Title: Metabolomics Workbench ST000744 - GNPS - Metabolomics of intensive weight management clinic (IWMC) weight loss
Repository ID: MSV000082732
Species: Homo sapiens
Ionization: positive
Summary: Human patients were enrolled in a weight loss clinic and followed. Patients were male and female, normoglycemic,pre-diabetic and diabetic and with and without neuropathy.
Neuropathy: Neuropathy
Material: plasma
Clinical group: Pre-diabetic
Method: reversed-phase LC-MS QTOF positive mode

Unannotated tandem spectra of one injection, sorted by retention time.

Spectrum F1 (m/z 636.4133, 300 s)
Ion m/z | Height
--- | ---
88.113 | 7
257.178 | 2
257.190 | 8
281.131 | 2
303.156 | 3
337.159 | 5
507.169 | 9
563.227 | 34
580.247 | 1
619.297 | 100
619.326 | 8
636.409 | 31

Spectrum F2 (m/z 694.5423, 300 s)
Ion m/z | Height
--- | ---
74.096 | 2
184.071 | 1
302.145 | 1
413.261 | 1
416.266 | 1
579.532 | 100
694.547 | 33

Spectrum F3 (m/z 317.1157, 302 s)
Ion m/z | Height
--- | ---
123.120 | 3
256.967 | 14
274.981 | 2
282.245 | 6
317.116 | 100

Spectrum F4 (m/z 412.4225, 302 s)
Ion m/z | Height
--- | ---
59.062 | 27
67.057 | 4
116.108 | 5
297.278 | 12
301.146 | 11
363.315 | 11
395.285 | 26
395.362 | 20
395.391 | 100
412.419 | 40

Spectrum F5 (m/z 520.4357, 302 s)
Ion m/z | Height
--- | ---
59.063 | 3
69.069 | 2
71.088 | 3
88.113 | 72
102.123 | 2
129.104 | 7
133.081 | 2
174.129 | 4
177.116 | 4
185.153 | 4
309.238 | 4
347.247 | 4
433.158 | 2
443.266 | 3
502.365 | 7
503.301 | 39
503.336 | 28
520.434 | 100

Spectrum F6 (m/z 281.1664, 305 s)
Ion m/z | Height
--- | ---
65.040 | 1
66.044 | 1
93.034 | 1
94.037 | 2
121.027 | 5
122.031 | 5
123.033 | 3
149.022 | 62
150.025 | 88
151.027 | 100
205.085 | 4
206.088 | 8
207.091 | 17
281.164 | 27

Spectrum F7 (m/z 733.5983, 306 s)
Ion m/z | Height
--- | ---
184.072 | 23
675.545 | 100
733.601 | 17

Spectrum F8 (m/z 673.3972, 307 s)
Ion m/z | Height
--- | ---
59.059 | 12
59.067 | 12
104.106 | 16
184.074 | 100
656.485 | 40

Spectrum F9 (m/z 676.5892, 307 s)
Ion m/z | Height
--- | ---
86.097 | 1
125.000 | 4
184.073 | 100
185.076 | 27
658.536 | 7
674.395 | 3

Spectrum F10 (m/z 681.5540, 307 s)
Ion m/z | Height
--- | ---
59.064 | 1
271.206 | 1
279.109 | 1
468.469 | 2
474.466 | 1
498.485 | 10
509.190 | 3
565.246 | 1
621.313 | 12
621.362 | 1
622.328 | 1
622.476 | 23
639.338 | 1
664.445 | 1
679.392 | 1
681.551 | 100

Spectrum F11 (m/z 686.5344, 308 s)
Ion m/z | Height
--- | ---
71.087 | 2
113.132 | 3
146.979 | 2
149.023 | 51
167.036 | 8
184.073 | 28
205.085 | 13
261.150 | 4
279.160 | 41
280.259 | 2
391.286 | 100
408.315 | 6
474.468 | 1
492.459 | 3
514.467 | 18
515.452 | 5
638.454 | 28
639.454 | 2
645.302 | 6
651.540 | 2
675.546 | 82
676.522 | 1
676.538 | 3
676.575 | 7
686.534 | 48

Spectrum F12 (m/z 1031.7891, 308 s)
Ion m/z | Height
--- | ---
184.069 | 1
638.452 | 2
694.514 | 3
694.541 | 7
697.514 | 10
697.541 | 9
713.489 | 8
971.441 | 3
1031.789 | 100

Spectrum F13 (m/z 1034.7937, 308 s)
Ion m/z | Height
--- | ---
413.266 | 6
414.282 | 1
514.460 | 6
638.429 | 1
638.455 | 17
643.293 | 9
644.253 | 1
644.297 | 8
644.326 | 5
697.526 | 100
698.503 | 3
698.526 | 11
772.455 | 3
1031.667 | 3
1034.807 | 52

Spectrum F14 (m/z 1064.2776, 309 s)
Ion m/z | Height
--- | ---
104.110 | 4
514.459 | 7
638.457 | 13
639.454 | 7
697.527 | 100
698.495 | 1
698.526 | 22
698.553 | 20
1004.393 | 7
1064.273 | 65

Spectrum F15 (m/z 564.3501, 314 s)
Ion m/z | Height
--- | ---
133.080 | 1
203.146 | 3
217.159 | 2
219.173 | 46
244.129 | 2
260.163 | 20
263.137 | 3
346.178 | 37
413.330 | 5
529.876 | 2
547.331 | 1
547.360 | 1
547.398 | 3
547.428 | 2
547.472 | 1
564.344 | 100

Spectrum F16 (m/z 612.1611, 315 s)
Ion m/z | Height
--- | ---
207.034 | 12
223.062 | 32
265.018 | 2
267.003 | 4
281.052 | 100
297.082 | 77
299.059 | 9
299.083 | 4
355.072 | 88
371.099 | 4
371.115 | 6
373.079 | 4
373.090 | 7
456.992 | 2
487.053 | 3
577.114 | 1
595.143 | 26
595.170 | 2
595.457 | 2
595.514 | 3
612.161 | 95

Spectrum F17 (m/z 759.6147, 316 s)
Ion m/z | Height
--- | ---
184.072 | 22
683.547 | 1
701.561 | 100
759.613 | 20

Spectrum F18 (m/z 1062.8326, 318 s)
Ion m/z | Height
--- | ---
184.071 | 10
540.474 | 4
540.503 | 1
641.475 | 2
664.448 | 3
664.473 | 9
665.462 | 1
665.487 | 1
699.539 | 2
701.560 | 100
702.527 | 4
702.569 | 18
723.538 | 79
724.547 | 22
724.590 | 5
725.566 | 1
804.081 | 1
847.541 | 1
1002.510 | 3
1003.465 | 1
1004.610 | 2
1004.648 | 3
1032.729 | 2
1062.827 | 75

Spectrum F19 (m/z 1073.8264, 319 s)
Ion m/z | Height
--- | ---
540.482 | 6
541.480 | 1
664.469 | 15
665.463 | 1
723.540 | 100
724.549 | 16
1073.822 | 47

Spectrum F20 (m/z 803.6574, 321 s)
Ion m/z | Height
--- | ---
184.073 | 21
219.175 | 1
301.141 | 1
350.170 | 3
413.266 | 75
568.340 | 2
664.467 | 1
702.566 | 1
723.544 | 3
724.535 | 1
772.530 | 1
785.660 | 1
786.507 | 13
803.666 | 100

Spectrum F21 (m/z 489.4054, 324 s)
Ion m/z | Height
--- | ---
59.062 | 13
99.087 | 1
204.978 | 1
211.098 | 1
317.110 | 5
377.111 | 1
431.359 | 11
489.405 | 100

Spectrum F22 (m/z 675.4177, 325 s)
Ion m/z | Height
--- | ---
184.073 | 26
657.519 | 2
673.273 | 1
675.426 | 100

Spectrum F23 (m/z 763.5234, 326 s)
Ion m/z | Height
--- | ---
143.151 | 3
184.073 | 22
185.077 | 2
301.135 | 3
413.261 | 2
414.278 | 2
444.225 | 5
503.309 | 2
540.481 | 2
616.151 | 2
638.422 | 2
664.480 | 2
665.456 | 2
690.575 | 5
695.582 | 3
701.536 | 3
702.473 | 2
703.315 | 2
704.487 | 2
704.513 | 2
704.526 | 8
705.528 | 100
705.562 | 8
711.527 | 6
723.543 | 5
724.541 | 3
749.542 | 3
761.089 | 3

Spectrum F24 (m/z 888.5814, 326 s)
Ion m/z | Height
--- | ---
59.064 | 2
184.071 | 2
544.509 | 1
610.549 | 1
628.508 | 1
628.545 | 2
645.456 | 1
711.529 | 4
787.517 | 2
802.527 | 2
803.517 | 1
803.551 | 1
805.581 | 2
806.536 | 1
828.473 | 1
828.511 | 1
828.553 | 2
829.530 | 1
830.534 | 1
830.567 | 12
830.654 | 1
830.729 | 1
853.654 | 1
870.571 | 2
888.589 | 100

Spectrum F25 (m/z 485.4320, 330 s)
Ion m/z | Height
--- | ---
59.062 | 21
71.062 | 2
88.110 | 1
485.431 | 100

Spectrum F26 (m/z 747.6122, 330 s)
Ion m/z | Height
--- | ---
184.073 | 28
301.146 | 2
469.324 | 2
689.561 | 100
729.588 | 3
747.606 | 60

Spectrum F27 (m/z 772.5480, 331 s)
Ion m/z | Height
--- | ---
184.071 | 10
653.462 | 1
653.505 | 1
711.539 | 1
712.548 | 11
714.554 | 1
749.564 | 1
772.551 | 100

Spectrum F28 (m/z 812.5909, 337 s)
Ion m/z | Height
--- | ---
184.073 | 13
627.517 | 1
627.544 | 2
629.507 | 1
671.568 | 1
693.449 | 1
695.462 | 1
752.097 | 1
752.133 | 1
752.520 | 7
753.485 | 1
754.539 | 61
794.569 | 1
806.500 | 1
806.519 | 1
812.579 | 100

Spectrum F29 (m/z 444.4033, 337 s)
Ion m/z | Height
--- | ---
57.073 | 2
79.053 | 2
81.071 | 1
97.101 | 2
121.099 | 10
139.110 | 16
149.099 | 3
157.119 | 3
167.101 | 2
185.116 | 100
203.126 | 9
297.245 | 15
297.275 | 1
315.255 | 21
315.276 | 2
345.318 | 1
427.380 | 100
433.685 | 2
444.405 | 19

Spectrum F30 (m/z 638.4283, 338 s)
Ion m/z | Height
--- | ---
88.113 | 7
215.144 | 1
223.050 | 3
271.210 | 2
279.113 | 2
335.177 | 5
433.151 | 2
453.114 | 3
453.135 | 4
509.188 | 17
565.251 | 15
621.310 | 100
638.433 | 36

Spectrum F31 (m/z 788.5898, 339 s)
Ion m/z | Height
--- | ---
184.073 | 14
730.540 | 100
788.582 | 40

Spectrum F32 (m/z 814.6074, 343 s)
Ion m/z | Height
--- | ---
184.073 | 11
631.470 | 1
755.463 | 1
756.555 | 100
814.606 | 26

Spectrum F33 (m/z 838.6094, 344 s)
Ion m/z | Height
--- | ---
184.072 | 10
578.521 | 1
778.527 | 1
780.556 | 100
838.607 | 32

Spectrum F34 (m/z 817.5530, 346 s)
Ion m/z | Height
--- | ---
163.109 | 1
179.106 | 5
184.075 | 6
185.077 | 2
186.075 | 1
203.141 | 1
219.176 | 23
336.183 | 1
470.240 | 1
518.261 | 2
519.272 | 2
554.364 | 1
576.249 | 2
582.371 | 1
632.328 | 1
632.346 | 2
634.477 | 1
688.390 | 3
744.458 | 7
744.520 | 1
757.534 | 1
758.484 | 1
758.558 | 7
758.592 | 1
759.568 | 49
800.503 | 1
800.539 | 2
817.546 | 100

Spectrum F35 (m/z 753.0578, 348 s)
Ion m/z | Height
--- | ---
146.980 | 1
184.073 | 39
478.337 | 1
524.327 | 3
542.491 | 13
542.537 | 2
543.484 | 1
597.517 | 1
619.471 | 18
666.484 | 22
667.492 | 1
685.589 | 1
703.575 | 79
704.589 | 4
705.596 | 1
723.061 | 2
725.562 | 100
726.563 | 9
743.466 | 15
753.051 | 28

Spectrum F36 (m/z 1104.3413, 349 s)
Ion m/z | Height
--- | ---
184.073 | 13
542.494 | 2
666.461 | 2
666.486 | 10
703.574 | 100
704.568 | 14
725.561 | 84
726.549 | 6
726.576 | 8
727.584 | 2
743.442 | 4
778.530 | 2
779.533 | 2
780.555 | 14
781.574 | 2
802.540 | 16
803.539 | 2
963.645 | 2
1104.340 | 69

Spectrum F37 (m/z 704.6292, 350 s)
Ion m/z | Height
--- | ---
86.097 | 4
104.107 | 1
125.000 | 9
166.062 | 2
184.072 | 100
184.961 | 2
185.075 | 49
503.501 | 1
627.496 | 1
686.568 | 19
702.332 | 9

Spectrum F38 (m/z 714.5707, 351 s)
Ion m/z | Height
--- | ---
184.072 | 39
502.505 | 2
520.516 | 2
542.491 | 17
543.507 | 1
573.489 | 53
666.486 | 36
667.487 | 4
685.024 | 2
686.574 | 1
703.577 | 100
704.580 | 12
712.232 | 1

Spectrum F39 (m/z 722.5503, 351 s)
Ion m/z | Height
--- | ---
184.073 | 1
280.264 | 1
346.009 | 1
462.806 | 1
502.502 | 5
520.509 | 5
581.502 | 1
682.449 | 2
693.010 | 5
693.518 | 1
722.545 | 100

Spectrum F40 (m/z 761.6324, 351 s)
Ion m/z | Height
--- | ---
184.073 | 21
703.577 | 100
761.627 | 25

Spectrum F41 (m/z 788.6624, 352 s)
Ion m/z | Height
--- | ---
184.073 | 66
599.503 | 6
603.539 | 24
605.520 | 4
647.504 | 100
703.561 | 5
703.584 | 8
717.607 | 4
729.481 | 5
729.526 | 3
730.543 | 19
730.600 | 3
780.549 | 12

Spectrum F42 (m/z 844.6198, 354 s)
Ion m/z | Height
--- | ---
162.958 | 1
184.074 | 3
185.078 | 1
186.079 | 1
264.267 | 6
461.212 | 1
483.249 | 1
490.499 | 1
502.497 | 2
502.517 | 1
503.287 | 1
504.515 | 1
520.516 | 3
542.331 | 1
661.431 | 1
661.461 | 1
682.542 | 1
744.555 | 4
757.564 | 6
785.453 | 10
785.578 | 3
786.589 | 12
786.652 | 1
841.914 | 1
844.612 | 100

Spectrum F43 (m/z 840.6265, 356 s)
Ion m/z | Height
--- | ---
184.073 | 11
782.571 | 100
840.622 | 24

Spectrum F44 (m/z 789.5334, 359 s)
Ion m/z | Height
--- | ---
184.073 | 30
185.076 | 6
186.077 | 2
472.250 | 2
568.508 | 6
600.505 | 3
603.545 | 2
604.535 | 29
606.502 | 1
606.526 | 3
627.547 | 2
645.493 | 2
648.504 | 15
692.496 | 6
729.519 | 2
730.522 | 8
730.597 | 12
731.600 | 100
751.575 | 26
759.571 | 3

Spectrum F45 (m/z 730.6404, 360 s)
Ion m/z | Height
--- | ---
86.097 | 3
104.106 | 1
124.999 | 7
166.062 | 2
184.072 | 100
185.075 | 44
529.517 | 1
653.506 | 1
712.587 | 16
728.264 | 7

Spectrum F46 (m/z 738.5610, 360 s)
Ion m/z | Height
--- | ---
184.069 | 5
184.079 | 2
311.253 | 2
313.274 | 8
542.491 | 8
549.481 | 7
549.500 | 7
554.538 | 2
555.481 | 8
555.503 | 6
568.511 | 6
597.453 | 6
597.493 | 100
666.483 | 8
666.512 | 4
679.465 | 13
679.496 | 4
680.535 | 2
692.485 | 6
725.553 | 42
726.570 | 8

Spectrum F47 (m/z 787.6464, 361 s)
Ion m/z | Height
--- | ---
184.073 | 20
550.327 | 2
709.460 | 1
727.571 | 5
727.609 | 1
728.465 | 1
728.509 | 1
729.591 | 100

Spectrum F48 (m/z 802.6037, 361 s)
Ion m/z | Height
--- | ---
184.074 | 31
219.175 | 34
220.177 | 22
597.472 | 8
597.487 | 3
619.470 | 41
743.467 | 49
743.517 | 5
744.563 | 100
782.565 | 7
785.521 | 13
799.983 | 3
800.040 | 4

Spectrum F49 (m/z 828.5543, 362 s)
Ion m/z | Height
--- | ---
146.982 | 1
184.073 | 1
623.507 | 2
645.489 | 15
769.483 | 18
770.575 | 4
828.556 | 100

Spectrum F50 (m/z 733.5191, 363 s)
Ion m/z | Height
--- | ---
86.097 | 2
124.999 | 4
184.073 | 100
185.076 | 33
731.217 | 7

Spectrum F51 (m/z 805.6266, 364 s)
Ion m/z | Height
--- | ---
125.000 | 1
184.073 | 37
622.490 | 2
645.486 | 1
745.476 | 1
746.487 | 3
782.571 | 3
787.608 | 1
803.046 | 1
803.987 | 2
805.622 | 100
